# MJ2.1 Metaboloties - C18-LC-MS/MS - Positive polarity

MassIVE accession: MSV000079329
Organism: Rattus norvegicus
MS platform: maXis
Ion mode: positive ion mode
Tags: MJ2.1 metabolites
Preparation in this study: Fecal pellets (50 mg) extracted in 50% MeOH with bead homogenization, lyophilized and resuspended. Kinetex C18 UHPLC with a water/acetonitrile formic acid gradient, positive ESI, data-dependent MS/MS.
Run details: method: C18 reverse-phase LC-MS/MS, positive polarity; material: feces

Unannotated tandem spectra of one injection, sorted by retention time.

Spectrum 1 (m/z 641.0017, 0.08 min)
{"ms2": [[637.978,15],[630.985,13],[623.027,12],[604.011,14],[603.023,15],[602.019,100],[582.010,15],[547.373,15],[517.997,13],[482.778,17],[468.379,12],[459.997,13],[439.995,13],[438.744,12],[350.960,14],[332.370,14],[327.999,14],[297.991,12],[290.915,14],[265.912,15],[125.001,15],[87.040,12]]}

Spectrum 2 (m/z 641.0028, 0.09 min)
{"ms2": [[623.032,18],[622.021,19],[603.026,28],[602.021,100],[582.010,40],[562.019,17],[541.135,16],[540.010,25],[538.996,16],[536.009,19],[521.449,19],[519.005,23],[518.005,16],[476.990,18],[455.980,17],[374.867,16],[374.767,16],[304.783,19],[269.931,22],[244.911,17],[225.952,17],[168.005,22]]}

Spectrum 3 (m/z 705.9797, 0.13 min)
{"ms2": [[705.981,100],[690.758,10],[685.957,20],[679.637,14],[657.973,11],[645.018,15],[644.008,45],[623.020,11],[618.403,11],[607.462,11],[603.025,21],[602.026,40],[597.973,12],[582.022,23],[538.016,14],[535.962,13],[535.213,10],[510.816,10],[477.990,11],[381.245,10],[327.902,15],[171.005,11]]}

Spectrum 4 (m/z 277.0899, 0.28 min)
{"ms2": [[277.089,100],[198.076,6],[197.131,5],[197.089,5],[189.120,6],[180.065,5],[178.147,5],[177.087,5],[173.031,7],[156.104,8],[155.015,6],[154.057,5],[144.067,5],[143.026,8],[139.045,5],[130.089,6],[102.053,6],[102.021,6],[90.080,5],[84.083,11],[84.044,5],[61.020,5]]}

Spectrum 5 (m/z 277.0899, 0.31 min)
{"ms2": [[277.089,100],[259.128,8],[219.953,6],[216.126,13],[198.084,13],[195.010,6],[186.075,6],[184.058,7],[180.062,7],[165.050,9],[163.094,7],[158.093,6],[149.076,7],[145.021,7],[134.957,6],[128.074,10],[121.092,7],[118.089,9],[113.036,7],[98.977,6],[97.029,7],[84.044,12]]}

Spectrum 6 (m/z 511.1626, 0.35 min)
{"ms2": [[511.163,100],[509.149,16],[453.466,10],[409.080,10],[409.016,14],[366.001,11],[348.922,11],[321.004,12],[311.057,9],[310.951,9],[302.922,10],[293.048,20],[277.094,29],[263.054,10],[254.927,13],[247.100,10],[221.043,11],[197.036,11],[189.040,11],[182.977,10],[172.101,13],[167.084,9]]}

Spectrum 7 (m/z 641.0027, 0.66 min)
{"ms2": [[603.015,21],[602.017,100],[597.196,15],[583.026,16],[568.851,15],[546.531,17],[468.375,15],[448.080,15],[446.545,17],[434.387,15],[433.401,15],[420.066,17],[412.982,16],[405.053,15],[394.294,19],[392.350,16],[297.823,15],[290.939,15],[286.951,15],[266.986,15],[191.021,14],[168.000,16]]}

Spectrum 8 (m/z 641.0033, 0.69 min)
{"ms2": [[608.727,18],[603.025,49],[602.021,100],[548.471,18],[542.014,18],[516.182,18],[497.984,19],[477.763,18],[476.412,21],[474.046,29],[472.956,22],[464.995,20],[457.860,18],[391.978,21],[389.884,21],[327.913,21],[316.911,18],[292.001,23],[187.014,18],[172.098,24],[125.994,24],[100.973,19]]}

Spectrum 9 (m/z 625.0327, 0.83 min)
{"ms2": [[623.030,31],[622.028,100],[558.016,4],[541.007,5],[540.005,15],[477.987,6],[475.992,4],[455.984,4],[393.970,4]]}

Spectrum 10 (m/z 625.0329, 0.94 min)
{"ms2": [[623.031,33],[622.028,100],[558.015,6],[541.007,5],[540.005,13],[477.987,7],[475.992,3],[455.987,5],[393.969,4]]}

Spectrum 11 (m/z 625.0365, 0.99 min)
{"ms2": [[623.030,31],[622.028,100],[558.015,4],[541.009,4],[540.005,14],[477.989,6],[455.987,4],[393.969,4]]}

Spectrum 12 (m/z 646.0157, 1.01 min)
{"ms2": [[644.009,100],[616.842,8],[536.750,11],[509.173,9],[469.107,9],[464.039,8],[449.491,10],[442.889,8],[409.945,9],[409.358,10],[403.889,10],[381.028,15],[372.013,9],[360.869,10],[357.099,11],[340.972,14],[303.954,11],[287.885,8],[276.838,8],[238.986,8],[195.043,9],[194.940,9]]}

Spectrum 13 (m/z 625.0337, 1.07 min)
{"ms2": [[623.031,33],[622.028,100],[558.017,5],[540.004,12],[477.989,5],[475.993,3],[455.984,3],[393.972,4]]}

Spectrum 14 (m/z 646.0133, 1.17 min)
{"ms2": [[644.008,100],[624.048,8],[589.887,10],[561.704,9],[530.728,8],[517.999,8],[494.971,10],[489.181,8],[479.994,8],[477.115,10],[456.052,12],[414.340,8],[359.251,9],[344.362,9],[318.942,9],[310.362,8],[303.036,7],[294.910,8],[288.027,10],[260.016,7],[236.011,13],[211.142,8]]}

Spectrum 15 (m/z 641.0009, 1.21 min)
{"ms2": [[622.030,21],[603.012,22],[602.021,100],[583.002,14],[582.017,15],[576.019,17],[540.012,30],[518.003,15],[496.756,17],[477.103,15],[459.988,17],[449.689,26],[444.963,17],[403.190,15],[385.886,16],[370.876,17],[347.924,16],[282.898,17],[276.990,16],[225.914,17],[168.005,15],[146.004,18]]}

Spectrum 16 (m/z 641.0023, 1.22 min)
{"ms2": [[603.012,19],[602.022,100],[595.739,12],[582.012,16],[553.961,11],[518.000,15],[485.968,12],[475.215,14],[473.925,12],[470.982,13],[455.984,15],[443.329,11],[435.978,14],[414.956,12],[411.371,16],[390.407,12],[352.949,12],[307.992,11],[286.931,12],[282.971,11],[276.028,11],[256.234,12]]}

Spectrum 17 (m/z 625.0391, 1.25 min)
{"ms2": [[623.031,32],[622.028,100],[558.014,5],[541.007,3],[540.005,14],[477.988,6],[475.991,4],[455.987,3],[393.970,4]]}

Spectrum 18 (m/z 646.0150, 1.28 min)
{"ms2": [[644.009,100],[622.030,9],[605.802,12],[602.035,11],[587.465,9],[574.765,9],[553.671,9],[518.131,13],[504.934,9],[491.439,9],[480.021,9],[472.943,8],[456.792,11],[447.222,10],[411.892,10],[409.000,11],[393.315,11],[382.901,9],[328.936,9],[316.922,10],[191.896,9],[170.992,11]]}

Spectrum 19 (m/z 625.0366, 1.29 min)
{"ms2": [[623.030,37],[622.029,100],[558.014,5],[541.008,4],[540.005,15],[477.988,6],[475.992,5],[455.986,4],[393.970,4],[331.952,3]]}

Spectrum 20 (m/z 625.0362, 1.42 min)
{"ms2": [[623.031,31],[622.028,100],[558.016,6],[541.008,4],[540.005,13],[477.988,7],[475.993,3],[455.986,4],[393.970,6],[331.954,4]]}

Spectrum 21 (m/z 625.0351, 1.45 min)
{"ms2": [[623.031,36],[622.028,100],[558.016,6],[541.007,3],[540.004,17],[477.989,6],[475.992,4],[455.986,5],[415.971,3],[393.969,5]]}

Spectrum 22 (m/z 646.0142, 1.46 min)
{"ms2": [[644.007,100],[595.938,7],[578.484,9],[561.209,10],[556.762,6],[552.413,7],[545.064,7],[504.840,8],[470.378,10],[469.796,7],[466.814,6],[461.187,9],[448.990,9],[442.931,9],[433.952,8],[428.910,6],[389.037,8],[338.085,8],[335.987,8],[330.846,7],[308.917,7],[168.942,7]]}

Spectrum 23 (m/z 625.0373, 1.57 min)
{"ms2": [[623.031,32],[622.029,100],[558.015,5],[541.007,4],[540.004,14],[477.989,6],[475.992,4],[455.987,4],[415.970,3],[393.970,4]]}

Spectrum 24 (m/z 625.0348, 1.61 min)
{"ms2": [[623.031,36],[622.028,100],[558.015,4],[541.007,3],[540.005,15],[477.988,7],[475.994,3],[413.976,3],[393.969,4]]}

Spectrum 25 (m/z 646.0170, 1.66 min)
{"ms2": [[644.143,9],[644.009,100],[622.042,10],[604.736,8],[579.814,7],[533.737,7],[531.718,7],[497.966,8],[455.976,8],[454.860,8],[451.931,9],[436.989,8],[418.023,7],[405.409,7],[378.351,9],[364.930,6],[357.264,8],[304.041,8],[274.823,7],[268.102,10],[231.957,7],[222.939,6]]}

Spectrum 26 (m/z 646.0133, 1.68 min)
{"ms2": [[646.012,14],[644.008,100],[634.817,10],[571.020,9],[565.404,9],[539.998,8],[538.973,8],[531.347,11],[530.481,8],[506.830,8],[504.751,8],[469.891,8],[468.930,7],[438.849,8],[392.043,12],[361.047,8],[351.199,8],[347.105,8],[344.805,7],[323.242,9],[217.032,9],[207.025,8]]}

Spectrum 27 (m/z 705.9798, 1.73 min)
{"ms2": [[705.978,100],[703.994,12],[687.999,10],[685.975,12],[644.008,32],[635.984,12],[622.025,26],[603.056,12],[602.025,52],[579.977,11],[568.017,10],[562.002,14],[550.783,9],[541.306,10],[524.787,11],[521.767,10],[453.996,11],[447.899,10],[439.857,13],[394.057,15],[371.959,14],[188.014,16]]}

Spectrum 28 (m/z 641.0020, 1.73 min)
{"ms2": [[637.955,51],[602.023,100],[582.017,20],[540.010,25],[518.039,19],[518.003,24],[485.394,20],[478.963,19],[474.843,19],[457.985,21],[455.983,20],[454.017,17],[436.969,20],[415.795,23],[414.964,23],[387.028,18],[383.960,24],[311.979,21],[290.994,17],[274.936,22],[167.022,19],[164.965,21]]}

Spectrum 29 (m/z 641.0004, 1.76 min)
{"ms2": [[603.027,26],[602.019,100],[582.016,34],[561.897,14],[561.101,10],[546.416,13],[540.002,16],[536.783,12],[526.487,15],[520.001,23],[517.127,11],[513.998,12],[508.761,11],[505.904,11],[497.838,13],[456.018,10],[442.806,12],[371.970,10],[370.970,12],[343.064,12],[332.940,11],[202.007,11]]}

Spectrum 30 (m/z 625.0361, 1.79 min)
{"ms2": [[623.031,30],[622.029,100],[558.014,5],[541.006,4],[540.004,13],[477.988,6],[475.992,5],[393.970,4]]}

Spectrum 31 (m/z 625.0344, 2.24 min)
{"ms2": [[623.031,30],[622.028,100],[558.015,5],[541.008,4],[540.004,13],[477.989,6],[475.992,4],[455.986,4],[393.970,4]]}

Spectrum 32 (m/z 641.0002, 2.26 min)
{"ms2": [[617.954,16],[603.029,21],[602.023,100],[575.962,17],[550.825,16],[539.992,28],[537.861,18],[517.990,31],[480.365,18],[455.984,34],[418.918,14],[397.946,14],[395.321,18],[359.255,16],[351.965,16],[329.958,14],[316.946,29],[291.947,18],[254.062,18],[227.099,15],[208.972,17],[125.990,21]]}

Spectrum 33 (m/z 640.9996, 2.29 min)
{"ms2": [[637.976,19],[622.022,23],[603.017,20],[602.025,100],[589.732,18],[582.018,21],[562.001,22],[521.993,21],[519.988,25],[515.351,17],[505.684,21],[458.896,17],[455.982,16],[397.954,16],[393.907,19],[385.957,23],[357.159,20],[353.812,25],[295.200,18],[211.017,19],[146.979,17],[145.016,18]]}

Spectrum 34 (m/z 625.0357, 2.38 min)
{"ms2": [[623.030,36],[622.028,100],[558.016,5],[541.007,4],[540.004,12],[477.988,6],[475.993,4],[455.987,3],[393.971,4]]}

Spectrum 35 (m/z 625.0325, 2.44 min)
{"ms2": [[623.031,32],[622.029,100],[558.016,4],[541.007,4],[540.005,14],[477.988,5],[475.995,3],[393.970,5],[331.953,3]]}

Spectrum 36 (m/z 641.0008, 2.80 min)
{"ms2": [[622.036,14],[603.988,14],[603.019,20],[602.021,100],[601.074,12],[582.016,16],[579.972,12],[519.999,10],[515.371,11],[500.076,11],[433.972,10],[412.243,12],[395.973,10],[377.972,10],[326.941,11],[311.024,10],[275.054,13],[273.201,9],[259.180,12],[242.069,10],[204.973,10],[97.031,14]]}

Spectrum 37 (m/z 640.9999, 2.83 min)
{"ms2": [[637.973,10],[622.040,13],[617.959,19],[603.031,23],[602.026,100],[597.962,15],[582.016,12],[551.087,11],[540.003,14],[538.006,14],[521.995,16],[484.317,10],[474.009,11],[435.987,10],[422.854,10],[398.454,13],[355.384,10],[319.991,12],[292.954,10],[227.963,12],[188.917,10],[131.002,10]]}

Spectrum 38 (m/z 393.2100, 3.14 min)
{"ms2": [[393.209,100],[329.172,12],[319.383,11],[316.013,10],[313.206,13],[306.915,10],[300.977,10],[298.928,10],[247.939,14],[229.925,12],[184.994,10],[170.008,11],[169.138,13],[152.057,11],[138.089,10],[125.999,10],[118.063,10],[100.971,15],[97.054,14],[95.053,13],[90.901,11],[84.965,13]]}

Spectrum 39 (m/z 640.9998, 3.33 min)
{"ms2": [[621.305,14],[603.019,20],[602.023,100],[538.018,14],[512.229,14],[503.974,18],[488.970,19],[478.672,15],[445.546,16],[414.770,17],[381.817,14],[374.021,17],[355.272,14],[355.141,14],[311.098,15],[277.007,23],[215.930,17],[214.926,16],[213.134,15],[177.042,14],[156.997,15],[87.047,16]]}

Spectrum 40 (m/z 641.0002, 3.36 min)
{"ms2": [[622.026,24],[619.949,19],[602.022,100],[601.918,14],[540.005,28],[525.101,12],[476.985,12],[476.951,12],[459.042,14],[439.924,13],[437.750,19],[423.161,13],[371.971,20],[309.911,14],[300.157,12],[261.097,13],[229.147,14],[204.971,13],[172.101,25],[167.972,16],[157.097,13],[116.073,13]]}

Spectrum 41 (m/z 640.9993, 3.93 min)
{"ms2": [[637.970,19],[606.497,13],[603.022,23],[602.022,100],[562.015,14],[539.997,15],[518.002,14],[479.982,14],[461.734,14],[427.051,15],[413.091,13],[402.181,14],[399.041,13],[392.003,14],[374.044,13],[301.002,14],[279.148,14],[231.053,13],[229.035,15],[221.128,13],[172.096,20],[134.101,13]]}

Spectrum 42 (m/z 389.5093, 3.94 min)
{"ms2": [[353.951,8],[349.145,10],[340.902,8],[317.003,9],[311.166,10],[298.905,9],[297.994,9],[286.972,9],[266.863,10],[237.066,10],[229.934,10],[226.976,9],[205.082,9],[197.128,8],[192.111,8],[185.081,10],[180.101,100],[172.095,12],[168.002,9],[152.079,10],[130.089,8],[119.095,10]]}

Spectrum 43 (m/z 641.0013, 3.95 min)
{"ms2": [[637.981,14],[623.031,21],[603.033,23],[602.019,100],[562.004,19],[543.621,13],[541.993,15],[540.013,18],[538.013,22],[535.792,14],[535.411,13],[491.347,17],[491.021,13],[435.975,14],[407.216,14],[388.872,12],[373.962,18],[317.996,16],[306.890,14],[249.098,17],[163.073,13],[161.102,13]]}

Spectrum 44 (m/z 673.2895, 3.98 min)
{"ms2": [[673.287,88],[641.486,12],[622.030,14],[602.012,19],[548.200,30],[485.521,12],[476.009,14],[470.256,15],[469.258,15],[415.053,12],[360.190,12],[344.172,100],[343.164,52],[326.155,13],[326.040,12],[291.058,12],[254.991,13],[213.123,12],[204.089,14],[179.000,12],[137.076,12],[131.100,12]]}

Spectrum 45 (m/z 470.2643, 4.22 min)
{"ms2": [[470.261,59],[457.991,6],[393.132,7],[388.955,6],[378.850,6],[348.035,7],[347.187,8],[346.183,11],[345.180,100],[344.174,12],[341.241,9],[323.153,6],[301.005,6],[290.180,6],[272.157,6],[242.961,9],[219.137,6],[206.119,6],[180.104,16],[179.093,6],[172.117,6],[166.084,15]]}

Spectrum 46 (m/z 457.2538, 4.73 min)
{"ms2": [[457.252,100],[455.188,24],[440.248,13],[439.244,33],[397.125,13],[390.992,13],[388.132,15],[361.077,14],[348.963,13],[344.962,12],[341.236,16],[336.180,13],[298.001,14],[284.150,16],[259.093,15],[246.095,13],[172.097,14],[169.102,15],[155.092,14],[148.993,13],[136.923,20],[132.930,12]]}

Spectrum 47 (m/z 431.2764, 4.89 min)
{"ms2": [[431.274,100],[429.264,20],[394.282,14],[377.238,21],[355.129,15],[283.209,20],[280.002,14],[255.209,20],[250.163,16],[245.870,16],[215.104,14],[213.162,15],[211.153,14],[195.124,18],[193.124,15],[187.158,17],[160.043,16],[147.124,15],[119.085,15],[99.046,16],[97.991,14],[83.107,14]]}

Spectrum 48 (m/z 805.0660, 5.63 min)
{"ms2": [[803.508,4],[788.524,6],[787.518,6],[450.256,8],[449.257,32],[433.283,8],[432.250,6],[431.243,12],[417.289,5],[416.281,17],[415.280,100],[414.268,25],[413.265,64],[411.249,5],[359.285,4],[358.280,14],[357.278,63],[355.260,6],[221.154,6],[175.148,5],[161.134,5],[135.116,5]]}

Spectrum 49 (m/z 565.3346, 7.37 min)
{"ms2": [[565.332,100],[562.395,18],[547.337,7],[516.296,9],[509.338,11],[450.255,12],[436.889,10],[411.779,10],[399.240,8],[358.261,9],[321.166,7],[310.309,8],[266.896,7],[266.114,7],[247.104,9],[213.088,8],[193.060,7],[191.129,9],[185.047,8],[171.029,7],[154.937,8],[140.079,10]]}

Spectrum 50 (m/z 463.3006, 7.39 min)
{"ms2": [[463.302,100],[461.329,13],[441.064,11],[429.314,12],[427.919,11],[358.167,13],[301.081,11],[289.003,11],[264.960,12],[255.954,13],[233.091,11],[199.152,11],[196.972,12],[192.947,14],[162.911,15],[155.018,11],[149.098,19],[132.989,14],[131.086,15],[123.117,11],[123.009,12],[87.047,13]]}

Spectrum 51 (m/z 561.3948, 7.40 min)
{"ms2": [[561.399,100],[544.341,10],[515.334,9],[401.751,8],[390.741,12],[387.960,10],[376.251,8],[373.879,11],[357.212,10],[353.838,10],[298.074,8],[290.265,9],[243.228,9],[239.879,12],[218.893,9],[181.956,9],[176.976,9],[173.128,8],[172.101,11],[168.018,8],[164.918,9],[123.115,8]]}

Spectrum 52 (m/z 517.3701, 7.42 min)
{"ms2": [[517.370,100],[452.917,11],[447.841,11],[416.075,9],[396.124,11],[372.216,8],[369.246,13],[347.242,9],[341.233,9],[329.911,8],[308.994,8],[287.171,9],[265.167,11],[261.184,10],[255.938,9],[249.915,10],[230.974,8],[172.096,8],[157.047,10],[156.945,8],[139.964,8],[133.998,8]]}

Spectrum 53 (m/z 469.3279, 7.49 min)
{"ms2": [[469.328,100],[467.567,8],[388.747,7],[387.870,8],[375.245,7],[345.236,9],[342.240,8],[339.235,8],[313.202,6],[312.946,8],[307.009,7],[274.979,7],[262.938,7],[260.950,8],[247.207,6],[194.938,8],[191.129,7],[186.911,6],[161.059,7],[146.974,8],[139.099,7],[98.987,7]]}

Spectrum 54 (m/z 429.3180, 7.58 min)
{"ms2": [[429.318,100],[413.104,7],[343.227,7],[312.306,12],[311.295,17],[273.198,7],[258.860,7],[251.035,7],[242.181,7],[241.164,9],[222.197,10],[213.131,8],[196.978,7],[172.989,7],[172.096,13],[170.016,7],[169.032,7],[165.165,7],[135.079,12],[119.048,7],[107.084,8],[106.042,8]]}

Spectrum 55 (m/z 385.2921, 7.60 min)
{"ms2": [[385.290,100],[383.188,7],[335.113,7],[324.329,18],[319.973,6],[310.026,6],[266.837,6],[226.901,7],[211.006,6],[194.974,6],[193.099,6],[179.077,6],[175.033,6],[169.071,8],[164.919,6],[156.947,7],[148.123,9],[143.993,6],[138.919,6],[117.069,8],[114.964,7],[99.957,7]]}

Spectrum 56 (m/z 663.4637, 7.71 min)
{"ms2": [[663.463,100],[661.342,9],[622.023,10],[581.189,11],[549.292,10],[478.802,9],[471.086,10],[426.275,11],[392.819,10],[389.077,10],[367.144,12],[347.183,9],[333.862,10],[329.218,12],[307.117,9],[288.111,10],[240.153,10],[173.099,11],[172.101,11],[161.016,9],[137.134,12],[133.086,9]]}

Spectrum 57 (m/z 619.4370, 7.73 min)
{"ms2": [[619.438,29],[558.015,39],[541.008,9],[540.005,100],[477.987,50],[475.993,30],[455.987,21],[415.972,17],[413.976,19],[393.970,23],[373.968,6],[352.946,7],[351.958,9],[331.952,14],[329.957,5],[311.947,6],[289.945,14],[287.942,5],[274.933,5],[269.937,8],[267.939,8],[125.991,8]]}

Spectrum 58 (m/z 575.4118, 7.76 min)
{"ms2": [[575.411,100],[536.368,4],[532.237,4],[529.987,4],[467.838,5],[390.211,4],[376.961,4],[348.919,4],[335.940,4],[331.151,4],[318.801,6],[306.177,4],[281.969,4],[248.017,4],[241.999,6],[224.012,4],[221.010,4],[215.124,5],[196.939,4],[185.135,6],[164.922,6],[157.122,5]]}

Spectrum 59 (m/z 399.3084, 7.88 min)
{"ms2": [[399.309,100],[311.296,11],[287.199,11],[248.935,9],[233.154,10],[219.011,10],[217.106,16],[215.146,13],[200.119,9],[183.949,9],[175.115,11],[168.003,11],[133.973,11],[133.068,9],[121.102,10],[121.069,11],[118.972,13],[117.960,18],[115.985,11],[115.963,28],[109.066,12],[82.944,10]]}

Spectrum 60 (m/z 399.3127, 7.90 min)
{"ms2": [[399.310,100],[379.327,18],[373.952,14],[355.861,15],[353.965,15],[337.140,15],[332.940,14],[308.998,17],[301.896,15],[242.983,16],[240.945,16],[233.158,29],[222.995,14],[211.151,17],[171.088,25],[164.922,16],[161.016,14],[129.075,15],[119.956,27],[116.974,22],[115.963,23],[107.086,15]]}

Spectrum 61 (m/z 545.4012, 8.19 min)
{"ms2": [[545.402,100],[543.186,8],[542.459,11],[518.906,10],[489.305,8],[479.321,7],[399.860,8],[390.046,8],[387.009,7],[358.965,7],[312.823,7],[301.944,8],[274.972,8],[273.849,10],[248.813,11],[222.079,8],[188.068,7],[186.113,7],[175.006,11],[164.927,11],[127.964,8],[122.106,8]]}

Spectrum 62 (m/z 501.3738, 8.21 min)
{"ms2": [[501.376,100],[499.285,8],[499.165,8],[485.263,7],[370.921,8],[356.810,8],[327.231,7],[311.042,7],[287.124,7],[254.097,8],[231.150,7],[228.068,6],[214.009,9],[204.098,7],[188.022,9],[184.889,7],[180.979,6],[178.902,7],[168.075,6],[163.854,7],[132.989,7],[80.969,10]]}

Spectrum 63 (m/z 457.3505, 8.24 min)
{"ms2": [[457.348,100],[419.102,7],[417.085,9],[411.049,6],[377.335,6],[375.206,7],[339.187,8],[331.161,9],[327.136,6],[270.798,6],[268.125,7],[248.139,6],[245.117,7],[242.283,7],[221.010,8],[213.102,6],[203.105,8],[193.058,8],[184.903,7],[172.097,8],[161.064,6],[132.985,7]]}
